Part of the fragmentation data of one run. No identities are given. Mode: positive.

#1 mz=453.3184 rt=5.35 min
mz:
249.1679 432.7292 227.2043 396.2424 359.0172 183.1039 107.0823 284.2142 229.1671 326.9654
I(rel):
100 90 88 83 78 76 73 71 69 69

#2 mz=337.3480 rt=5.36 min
mz:
335.2076 319.2652 335.2287 208.1101 279.1851 215.2256 277.3462 95.0046 136.0013 160.1209
I(rel):
100 80 75 72 63 61 59 58 58 57

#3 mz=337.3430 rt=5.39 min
mz:
335.2186 283.1953 311.2555 278.2379 309.1423 229.1489 279.2112 334.3609 335.1680 132.0527
I(rel):
100 50 47 42 42 41 41 39 39 37

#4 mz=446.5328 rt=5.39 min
mz:
444.3699 137.0403 251.7153 444.2202 181.0418 179.0075 327.3180 374.1562 95.0821 286.8805
I(rel):
100 36 36 32 31 30 29 28 28 28

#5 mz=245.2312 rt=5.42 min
mz:
151.0645 185.1152 206.0337 180.1299 208.1688 228.2040 115.0284 225.1572 109.0951 203.1166
I(rel):
100 98 93 88 88 79 74 74 71 67

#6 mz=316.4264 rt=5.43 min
mz:
263.8058 269.2763 288.1487 178.9034 235.1728 307.8732 230.1196 137.1217 257.9151 314.9097
I(rel):
100 100 96 88 88 86 84 82 82 81

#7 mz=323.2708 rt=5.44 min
mz:
151.0687 285.3051 279.1810 115.9800 275.8463 132.0526 131.0780 223.0749 176.0828 309.2749
I(rel):
100 83 82 74 74 71 69 69 67 65

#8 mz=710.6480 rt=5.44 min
mz:
366.2978 708.7302 698.2805 707.7136 427.2121 437.2569 500.0915 603.5533 550.1056 699.5325
I(rel):
100 69 58 58 54 54 51 51 50 48

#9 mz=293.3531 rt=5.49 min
mz:
160.1317 161.1302 149.1314 111.0806 291.1739 109.0952 112.9846 159.9343 277.1667 177.0004
I(rel):
100 28 13 13 11 10 10 10 10 9

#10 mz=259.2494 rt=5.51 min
mz:
199.0730 235.1331 248.2292 104.1010 101.0519 151.1573 144.8828 163.9985 223.0511 121.0246
I(rel):
100 100 93 91 87 80 78 76 76 75

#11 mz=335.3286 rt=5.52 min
mz:
333.2003 210.0891 150.9788 333.1555 317.2207 327.1951 318.7560 171.1408 105.0330 309.1069
I(rel):
100 81 78 74 70 68 67 62 61 59

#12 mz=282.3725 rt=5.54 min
mz:
184.1986 105.0249 196.1083 135.1183 139.1118 144.0769 173.0727 264.2626 223.0632 98.0266
I(rel):
100 93 93 85 82 78 78 78 76 75

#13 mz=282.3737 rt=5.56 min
mz:
196.9510 125.1196 190.0316 267.0611 252.2641 139.1097 210.1039 267.0253 247.1931 238.0104
I(rel):
100 98 94 91 89 85 83 81 78 76

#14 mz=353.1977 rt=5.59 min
mz:
311.1227 125.0015 218.1661 306.0155 313.1237 337.2342 351.2730 142.1180 312.1232 293.2652
I(rel):
100 37 28 27 27 27 26 25 25 22

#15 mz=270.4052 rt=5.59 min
mz:
131.0007 123.1177 134.9958 83.9496 109.0599 147.0804 153.1210 136.1009 191.0780 254.2567
I(rel):
100 90 80 78 76 76 76 75 69 69

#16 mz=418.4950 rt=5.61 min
mz:
304.1630 400.2686 177.0798 300.1232 238.0808 241.1486 255.2253 154.0803 229.1248 337.1135
I(rel):
100 91 89 87 82 82 82 80 78 78

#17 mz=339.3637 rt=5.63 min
mz:
337.1050 335.1951 337.1579 309.1357 337.2620 260.3051 337.1872 299.1660 145.0221 293.0815
I(rel):
100 14 14 13 12 12 12 11 10 10

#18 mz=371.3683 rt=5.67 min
mz:
255.2291 311.1221 230.0294 168.2070 301.0894 255.2657 369.3132 324.1184 153.0965 289.2209
I(rel):
100 43 21 18 18 17 17 16 16 16

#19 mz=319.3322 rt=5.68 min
mz:
317.1232 132.0253 317.1954 160.1182 273.0580 317.3317 106.0819 219.1872 297.1552 316.3171
I(rel):
100 84 76 74 74 74 73 73 73 73

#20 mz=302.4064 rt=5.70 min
mz:
284.2914 266.2870 285.3021 220.0631 200.8770 183.0555 241.1983 263.1539 226.8326 240.2906
I(rel):
100 35 34 26 22 19 19 18 16 16

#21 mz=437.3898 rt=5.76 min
mz:
435.2705 199.1674 279.1983 262.1383 373.2644 209.0383 426.2719 326.1424 153.8929 435.2158
I(rel):
100 63 46 43 42 41 41 40 40 37

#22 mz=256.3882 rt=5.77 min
mz:
194.0021 207.1437 137.1126 194.0686 149.0173 154.9982 149.1340 78.9966 195.0928 203.1759
I(rel):
100 71 60 60 55 54 52 50 46 45

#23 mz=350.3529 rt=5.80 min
mz:
140.0343 140.0595 324.7781 348.2376 262.9829 327.8477 334.2412 306.2038 308.1917 161.0614
I(rel):
100 47 47 46 38 37 35 34 34 33

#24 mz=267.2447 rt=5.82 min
mz:
227.1447 265.2176 127.1107 200.9957 209.7784 229.0139 78.0234 265.1301 93.0635 190.0894
I(rel):
100 88 78 76 74 74 72 70 66 64

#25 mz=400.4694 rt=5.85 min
mz:
281.2435 282.2578 283.2569 337.9949 356.6685 107.8869 268.2819 357.1526 119.1626 246.9679
I(rel):
100 44 35 32 30 28 28 28 27 25

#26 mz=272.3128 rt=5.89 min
mz:
255.2017 183.1736 163.1500 129.9349 229.2154 95.0822 208.1358 111.0745 181.1599 225.8807
I(rel):
100 80 43 42 39 35 35 34 34 34

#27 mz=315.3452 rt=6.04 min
mz:
313.2383 197.8987 218.2779 112.9868 313.1779 163.7950 171.0084 313.7143 312.8127 251.2011
I(rel):
100 39 38 37 37 36 36 33 31 30

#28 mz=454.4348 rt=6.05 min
mz:
108.9247 405.7166 410.2784 377.2142 411.7185 133.0767 225.1302 227.2070 306.2136 247.1207
I(rel):
100 83 79 78 75 74 72 72 71 69

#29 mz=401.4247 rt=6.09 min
mz:
291.1223 211.1347 239.2305 109.1347 334.1790 273.3210 391.2279 296.2959 359.1377 158.0651
I(rel):
100 95 77 74 74 72 72 70 70 69

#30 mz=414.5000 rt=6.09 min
mz:
295.2667 323.3879 329.9548 297.2586 412.3330 315.1608 371.1486 251.1757 269.1656 177.1063
I(rel):
100 86 78 71 64 59 59 58 58 57

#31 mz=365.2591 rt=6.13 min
mz:
358.7382 331.1849 325.1653 157.1833 278.8988 299.1624 327.1525 338.1338 345.2139 239.0121
I(rel):
100 75 74 70 70 68 64 62 62 61

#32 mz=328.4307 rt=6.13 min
mz:
310.3076 311.3069 285.2713 283.3025 264.0713 301.2689 263.2474 294.8621 233.1787 326.2279
I(rel):
100 78 38 22 21 20 20 19 17 17

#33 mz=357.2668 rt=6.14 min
mz:
338.3348 325.0504 338.3484 317.6846 254.7996 218.9575 268.2687 355.1534 132.0596 314.1811
I(rel):
100 98 95 91 90 86 79 79 78 78

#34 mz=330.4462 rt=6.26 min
mz:
312.3230 313.3206 294.2983 252.8719 316.8478 307.1685 237.1759 154.9311 327.4041 117.0734
I(rel):
100 59 52 49 45 44 39 38 38 38

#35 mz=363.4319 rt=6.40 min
mz:
195.1215 162.0572 133.0846 309.1309 319.2282 301.1194 151.0935 109.0928 196.1245 167.0626
I(rel):
100 78 72 61 61 60 57 52 51 49

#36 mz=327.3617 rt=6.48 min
mz:
161.0928 285.2743 111.9632 310.2979 213.2419 278.6961 267.2528 135.0444 239.1198 267.2235
I(rel):
100 78 64 64 61 58 56 54 53 52

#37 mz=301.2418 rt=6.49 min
mz:
265.2527 222.7513 167.1120 123.1133 201.0912 281.2330 229.0284 283.2823 126.1163 129.0856
I(rel):
100 63 56 55 52 51 49 49 48 48

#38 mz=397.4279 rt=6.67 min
mz:
271.1523 121.0584 309.2700 165.0879 305.0795 183.1063 272.1622 283.0844 319.1860 332.2318
I(rel):
100 38 30 25 25 25 25 23 22 22

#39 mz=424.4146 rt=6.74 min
mz:
324.3194 218.0514 171.1045 179.1059 314.9982 421.7640 357.0120 421.2411 185.0692 304.2843
I(rel):
100 76 72 72 69 68 63 63 62 61

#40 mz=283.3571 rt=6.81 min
mz:
216.0434 280.9295 106.1372 146.9356 247.2462 281.1931 243.9284 223.2208
I(rel):
100 100 65 58 58 55 44 40

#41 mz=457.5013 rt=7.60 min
mz:
283.2606 455.3219 239.2328 284.2580 203.0340 251.8091 221.1292 424.9016 102.0591 175.1073
I(rel):
100 50 26 23 19 18 18 18 16 16

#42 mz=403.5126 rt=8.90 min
mz:
151.0949 133.0830 247.2435 254.2921 271.9417 283.2676 365.0869 283.1891 135.0017 253.2936
I(rel):
100 58 36 34 34 34 34 33 32 32

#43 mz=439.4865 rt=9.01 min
mz:
437.2377 292.3664 270.9709 429.4490 216.8896 331.9786 424.8718 163.0751 393.0999 401.2919
I(rel):
100 30 29 29 28 28 28 26 26 26

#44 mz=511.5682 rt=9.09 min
mz:
509.2724 292.7137 309.9898 257.1907 357.0295 508.5890 470.0030 508.3271 270.9677 490.4172
I(rel):
100 96 96 90 90 88 86 86 84 82

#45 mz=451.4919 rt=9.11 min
mz:
314.0174 240.2534 315.0266 249.9159 406.8402 449.2966 449.9844 315.0038 158.0101 198.2151
I(rel):
100 92 83 81 76 72 68 66 64 64

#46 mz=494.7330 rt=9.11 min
mz:
335.2056 362.9151 226.9445 445.9666 116.9895 483.3567 492.3734 270.9805 407.2577 493.2103
I(rel):
100 97 92 77 75 73 69 67 67 67

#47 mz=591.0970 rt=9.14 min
mz:
589.4033 588.4210 427.3033 249.9161 227.9534 455.2210 588.3458 173.0779 191.0286 117.0908
I(rel):
100 44 39 38 35 34 33 32 32 31

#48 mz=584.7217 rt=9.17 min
mz:
315.0239 175.1311 255.2231 450.9979 290.8405 265.1328 581.4218 135.0004 226.9495 312.9850
I(rel):
100 99 96 90 81 80 80 73 69 69

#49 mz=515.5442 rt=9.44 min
mz:
513.4103 512.3859 187.8569 331.0761 513.3750 144.9438 284.9155 381.2939 314.9937 290.8337
I(rel):
100 96 84 78 75 70 65 64 61 59

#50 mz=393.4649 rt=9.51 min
mz:
158.9648 312.9539 256.9134 329.1896 391.2916 390.7997 346.9691 386.7665 239.9856 344.7635
I(rel):
100 96 92 92 91 81 79 72 66 62

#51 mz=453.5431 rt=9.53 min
mz:
451.1945 242.2810 450.7531 294.0495 314.0175 451.3574 413.2791 437.8562 314.9985 384.0355
I(rel):
100 72 69 66 54 54 53 50 45 45

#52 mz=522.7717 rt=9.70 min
mz:
270.3119 298.3457 226.9510 299.3450 95.0704 519.3575 352.9016 520.3961 419.3077 105.0514
I(rel):
100 91 56 46 35 33 30 30 28 28

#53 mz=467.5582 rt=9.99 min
mz:
226.9522 332.9214 465.3034 231.9798 129.9846 341.1441 271.0164 399.0910 465.1712 265.9660
I(rel):
100 65 63 60 59 52 50 49 49 44

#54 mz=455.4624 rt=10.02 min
mz:
453.5239 413.2519 414.1544 210.1102 313.2184 452.3398 195.0710 351.1965 452.5515 152.0572
I(rel):
100 86 83 82 77 74 73 68 67 65

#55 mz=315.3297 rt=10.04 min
mz:
233.0720 301.9527 193.0964 98.0935 250.8917 277.3123 313.3685 313.2001 201.8649 172.1027
I(rel):
100 97 78 72 72 72 70 68 65 52

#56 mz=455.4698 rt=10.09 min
mz:
451.3812 419.2559 452.5122 304.1985 313.1894 320.8674 402.1988 187.0592 451.3575 419.7490
I(rel):
100 95 82 80 80 77 75 71 70 68

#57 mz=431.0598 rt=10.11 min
mz:
226.9487 196.1845 90.9761 158.9646 227.9610 320.8716 410.4380 229.9640 388.8600 159.9628
I(rel):
100 23 21 21 18 18 18 16 16 15

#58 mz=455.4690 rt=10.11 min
mz:
452.5193 313.2002 453.5176 388.8404 367.9334 451.3762 407.0066 121.0406 255.1629 343.1666
I(rel):
100 84 77 54 46 39 38 37 37 34

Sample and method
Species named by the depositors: Homo sapiens
MS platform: maXis
Dataset: 3D molecular analysis of skin surface -man -Woman. MS/MS Data
